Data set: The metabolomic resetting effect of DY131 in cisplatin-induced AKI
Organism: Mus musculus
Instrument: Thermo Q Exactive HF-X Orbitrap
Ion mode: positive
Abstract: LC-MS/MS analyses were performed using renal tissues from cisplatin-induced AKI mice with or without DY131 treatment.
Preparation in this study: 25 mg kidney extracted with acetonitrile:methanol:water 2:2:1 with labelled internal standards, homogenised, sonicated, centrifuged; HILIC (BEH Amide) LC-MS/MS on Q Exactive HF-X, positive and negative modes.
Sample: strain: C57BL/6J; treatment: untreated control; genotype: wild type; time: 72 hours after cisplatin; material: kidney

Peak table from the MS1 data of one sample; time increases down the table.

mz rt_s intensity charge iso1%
239.1 673 2.6e4 - -
72.1 673 7.9e3 - -
203.0 673 6.6e3 - -
85.1 674 2.5e4 - -
236.1 675 3.0e4 - -
211.2 675 1.1e4 - -
108.1 676 5.1e4 - -
352.3 676 9.0e3 - -
248.1 676 8.7e3 - -
177.1 677 1.7e4 - -
241.1 677 1.3e4 - -
381.2 677 6.9e3 - -
320.1 677 5.7e3 - -
137.0 678 3.1e5 - -
256.3 678 6.8e4 - -
187.1 678 5.0e4 - -
298.2 678 8.9e3 - -
260.2 678 8.0e3 - -
124.1 678 6.6e4 - -
213.2 678 1.9e4 - -
432.2 678 1.1e4 - -
338.1 678 8.6e3 - -
417.2 678 7.6e3 - -
217.1 678 7.2e3 - -
169.1 679 2.2e5 - -
294.2 679 1.2e4 - -
289.3 680 3.5e4 - -
85.1 680 2.7e4 - -
235.2 680 8.0e3 - -
304.1 680 7.9e3 - -
313.2 680 7.7e3 - -
223.1 680 7.4e3 - -
113.1 681 8.1e4 - -
236.1 681 3.0e4 - -
347.1 681 7.0e3 - -
203.0 681 6.9e3 - -
198.2 682 1.5e4 - -
142.1 685 8.5e4 - -
182.1 685 3.4e4 - -
91.1 686 1.7e4 - -
241.1 686 1.2e4 - -
759.6 686 8.5e3 - -
189.1 686 5.5e3 - -
208.2 687 2.2e5 - -
95.1 687 4.8e4 - -
179.1 687 2.4e4 - -
160.1 687 1.2e4 - -
248.1 687 1.1e4 - -
234.0 687 8.7e3 - -
221.1 687 6.7e3 - -
307.1 687 5.9e3 - -
288.3 688 2.0e5 - -
113.1 688 8.2e4 - -
106.1 688 2.9e4 - -
177.1 688 1.7e4 - -
251.1 688 7.9e3 - -
76.0 688 7.4e3 - -
194.2 689 1.2e5 - -
179.0 689 2.9e4 - -
201.1 689 6.0e3 - -
124.1 690 7.7e4 - -
256.3 690 6.4e4 - -
417.2 690 6.0e3 - -
612.2 691 7.0e3 - -
169.1 692 2.0e5 - -
214.1 692 1.2e4 - -
74.1 693 1.7e5 - -
85.1 694 3.0e4 - -
313.2 694 8.7e3 - -
175.1 694 6.3e3 - -
288.3 695 2.0e5 - -
106.1 695 2.8e4 - -
368.2 695 8.1e3 - -
176.1 696 7.9e3 - -
295.1 697 8.1e3 - -
82.1 698 1.1e4 - -
81.0 698 8.8e3 - -
85.1 698 3.1e4 - -
236.1 698 2.9e4 - -
296.2 698 7.8e3 - -
113.1 699 8.5e4 - -
265.1 699 7.6e3 - -
279.2 700 7.1e3 - -
304.1 700 5.4e3 - -
241.0 701 9.3e3 - -
104.1 702 3.6e5 - -
187.1 702 5.0e4 - -
106.1 702 2.7e4 - -
433.3 702 7.3e3 - -
236.1 703 2.6e4 - -
758.2 703 6.0e3 - -
75.1 705 1.4e4 - -
280.1 706 9.2e3 - -
793.6 707 7.0e3 - -
417.2 707 5.5e3 - -
236.1 708 2.9e4 - -
214.1 708 7.1e3 - -
176.1 708 6.0e3 - -
326.2 710 1.3e4 - -
192.1 710 6.0e3 - -
182.1 711 2.9e4 - -
338.1 711 7.4e3 - -
169.1 712 2.1e5 - -
85.1 712 3.3e4 - -
141.1 713 3.0e4 - -
229.1 713 7.5e3 - -
352.3 715 7.8e3 - -
236.1 716 3.1e4 - -
307.2 716 6.5e3 - -
